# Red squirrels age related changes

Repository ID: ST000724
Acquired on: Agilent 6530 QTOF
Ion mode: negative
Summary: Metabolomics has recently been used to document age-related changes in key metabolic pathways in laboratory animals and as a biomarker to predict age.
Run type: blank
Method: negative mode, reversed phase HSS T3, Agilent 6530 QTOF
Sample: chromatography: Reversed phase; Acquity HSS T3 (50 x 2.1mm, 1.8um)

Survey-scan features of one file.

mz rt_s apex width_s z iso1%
215.129 906 3.1e3 5 1 22
134.865 907 1.7e3 5 - -
467.193 908 4.5e3 6 1 30
539.249 909 3.9e3 5 1 31
102.956 911 2.2e3 304 - -
248.961 912 1.4e3 40 - -
345.170 913 6.0e3 5 1 23
251.096 913 3.8e3 15 - -
217.865 913 1.5e3 25 - -
227.129 914 2.0e3 13 - -
524.253 915 1.8e3 4 1 51
289.107 916 1.6e3 4 - -
221.118 917 5.8e3 6 1 16
146.939 917 1.3e3 29 - -
187.133 917 1.4e3 5 - -
488.192 918 3.6e3 5 1 35
193.088 919 2.3e3 5 - -
385.169 921 4.3e3 12 1 25
249.112 922 1.4e3 6 - -
387.184 922 3.1e3 12 - -
503.135 922 2.1e3 5 1 28
452.137 924 1.3e3 20 - -
209.834 925 1.7e3 30 - -
219.847 926 2.0e3 42 - -
227.130 926 1.3e3 5 - -
497.117 927 2.5e3 17 1 29
523.219 927 1.8e3 7 1 48
503.133 927 3.2e3 17 1 26
371.180 927 2.3e3 5 - -
758.310 927 1.6e3 10 1 49
199.134 927 1.4e3 8 - -
370.162 928 6.9e3 14 - -
425.118 928 6.2e3 18 1 26
401.196 928 1.7e3 6 - -
259.817 928 1.4e3 38 - -
369.323 928 1.4e3 6 - -
757.305 929 3.4e3 11 - -
605.240 929 2.2e3 6 1 42
265.852 929 2.1e3 33 - -
217.865 929 1.5e3 28 - -
951.422 929 3.0e3 5 1 57
437.148 929 2.0e3 18 1 21
493.105 929 1.7e3 14 - -
195.813 929 1.3e3 6 - -
279.866 929 1.3e3 39 - -
257.819 930 4.2e3 29 1 11
197.808 930 1.7e3 11 - -
267.848 930 1.4e3 45 - -
207.837 931 5.0e3 118 - -
205.839 931 5.5e3 134 - -
271.835 931 1.6e3 29 - -
255.822 932 4.6e3 44 - -
288.619 932 2.0e3 62 - -
134.865 932 1.5e3 25 - -
329.140 932 1.3e3 6 - -
125.873 932 1.3e3 32 - -
221.844 933 1.8e3 29 - -
129.128 934 2.0e3 13 - -
455.157 935 4.6e3 8 - -
225.067 936 1.5e3 16 2 24
173.117 936 1.7e3 13 - -
313.120 937 3.1e3 6 1 19
269.839 937 1.7e3 53 - -
245.140 938 1.3e3 3 - -
333.206 940 1.7e3 5 1 28
271.835 942 1.2e3 14 - -
227.128 943 3.6e3 5 1 20
411.237 946 1.8e3 9 - -
397.169 947 2.8e3 13 - -
267.124 947 1.5e3 4 - -
207.932 947 1.3e3 20 - -
423.120 947 1.4e3 6 - -
313.120 948 2.3e3 6 1 20
479.227 950 1.3e3 3 - -
238.077 951 1.6e3 24 - -
319.034 952 2.4e3 6 - -
391.035 952 1.2e3 5 - -
261.075 953 7.6e3 6 1 19
151.113 953 1.4e3 5 - -
539.128 953 1.3e3 5 - -
329.060 953 3.9e3 6 - -
299.050 953 3.5e3 5 - -
323.045 953 2.8e3 6 - -
399.936 953 2.2e3 3 - -
401.934 953 2.2e3 3 - -
545.141 953 1.9e3 5 1 30
339.018 953 1.9e3 5 - -
517.142 953 1.8e3 5 1 35
240.234 953 1.6e3 5 - -
523.158 954 4.3e3 5 1 39
363.958 954 3.5e3 4 1 29
309.101 954 2.1e3 12 - -
502.177 954 2.8e3 6 - -
491.169 955 2.2e3 4 - -
358.012 955 1.3e3 5 - -
521.204 956 3.2e3 5 1 28
253.144 956 2.8e3 5 - -
347.986 956 3.3e3 5 - -
337.142 956 3.1e3 17 - -
385.977 956 2.1e3 5 - -
356.958 956 1.4e3 4 - -
365.061 957 3.2e3 5 1 21
459.182 957 2.9e3 4 1 47
449.941 957 2.2e3 6 1 32
543.139 957 2.0e3 4 - -
354.961 957 2.0e3 5 - -
542.103 957 1.6e3 3 - -
217.086 957 1.5e3 5 - -
481.173 957 4.0e3 3 1 29
389.929 957 3.8e3 6 1 23
359.044 957 3.3e3 6 - -
325.075 957 2.3e3 6 1 24
549.151 957 2.1e3 4 - -
464.302 957 1.9e3 5 - -
355.031 957 1.7e3 5 - -
169.066 957 1.5e3 4 - -
289.042 957 1.4e3 5 - -
375.016 957 1.3e3 5 - -
284.096 958 3.2e3 4 1 15
287.046 958 3.1e3 5 - -
514.284 958 2.0e3 8 1 37
463.957 958 1.4e3 6 1 28
399.958 958 1.6e3 4 - -
278.152 960 1.7e3 5 - -
310.163 960 1.6e3 3 - -
309.081 961 4.9e3 3 1 24
299.046 961 1.5e3 4 - -
331.156 963 3.6e3 5 1 30
253.106 963 2.3e3 6 - -
134.891 963 1.4e3 25 - -
243.081 963 1.2e3 3 - -
227.129 964 1.6e3 5 - -
245.070 964 1.3e3 9 - -
481.203 965 3.6e3 7 - -
437.162 966 4.1e3 14 - -
242.944 968 1.5e3 5 - -
247.082 968 1.3e3 44 - -
242.947 971 1.7e3 15 - -
553.231 971 1.6e3 5 - -
246.074 975 1.3e3 28 - -
427.215 975 6.2e3 13 - -
505.265 976 2.7e3 5 1 23
229.144 976 4.6e3 6 1 15
165.092 977 3.2e3 5 - -
233.079 977 1.4e3 6 - -
225.067 977 1.4e3 30 - -
294.184 978 2.6e3 5 1 17
428.219 978 1.8e3 16 - -
272.187 979 2.7e3 6 1 18
179.070 979 2.4e3 5 - -
248.960 980 1.4e3 32 - -
146.940 980 1.2e3 6 - -
528.264 981 2.4e3 29 1 39
242.944 981 1.6e3 9 - -
242.946 982 1.8e3 13 - -
435.223 983 1.6e3 6 1 41
775.680 984 5.7e3 5 1 23
367.159 985 5.9e3 18 - -
622.322 986 2.1e3 5 1 42
368.161 986 1.6e3 15 - -
217.865 987 1.4e3 36 - -
429.180 991 1.8e3 5 1 30
146.938 991 1.6e3 37 - -
251.128 992 3.9e3 5 - -
397.204 992 1.7e3 13 - -
369.221 992 1.4e3 7 - -
255.122 992 2.2e3 6 - -
397.207 992 1.7e3 8 - -
207.930 992 1.4e3 16 - -
247.084 992 1.4e3 22 - -
443.157 993 4.2e3 5 1 21
425.200 994 1.3e3 14 - -
269.839 995 1.8e3 44 - -
624.338 995 1.4e3 5 1 42
253.142 996 2.4e3 6 - -
415.213 996 1.4e3 10 - -
271.835 997 1.3e3 46 - -
421.142 997 1.6e3 6 - -
599.251 998 1.2e3 5 1 41
431.171 998 2.5e3 5 1 30
398.937 999 4.1e3 14 - -
399.165 1000 1.9e3 5 1 29
267.848 1000 1.3e3 31 - -
248.958 1001 1.4e3 4 - -
415.211 1001 1.4e3 11 - -
297.124 1002 2.3e3 7 1 26
230.145 1003 1.3e3 5 - -
211.134 1003 1.8e3 6 - -
253.137 1003 1.3e3 7 - -
371.190 1004 5.0e3 16 - -
251.127 1004 1.6e3 4 - -
239.128 1005 2.2e3 6 1 18
238.080 1005 1.4e3 5 - -
372.194 1006 1.3e3 14 - -
183.139 1007 7.8e3 5 1 12
263.124 1007 1.8e3 5 - -
307.098 1009 3.3e3 4 1 19
345.228 1009 3.0e3 4 1 23
207.932 1010 1.3e3 28 - -
446.291 1011 1.4e3 5 1 35
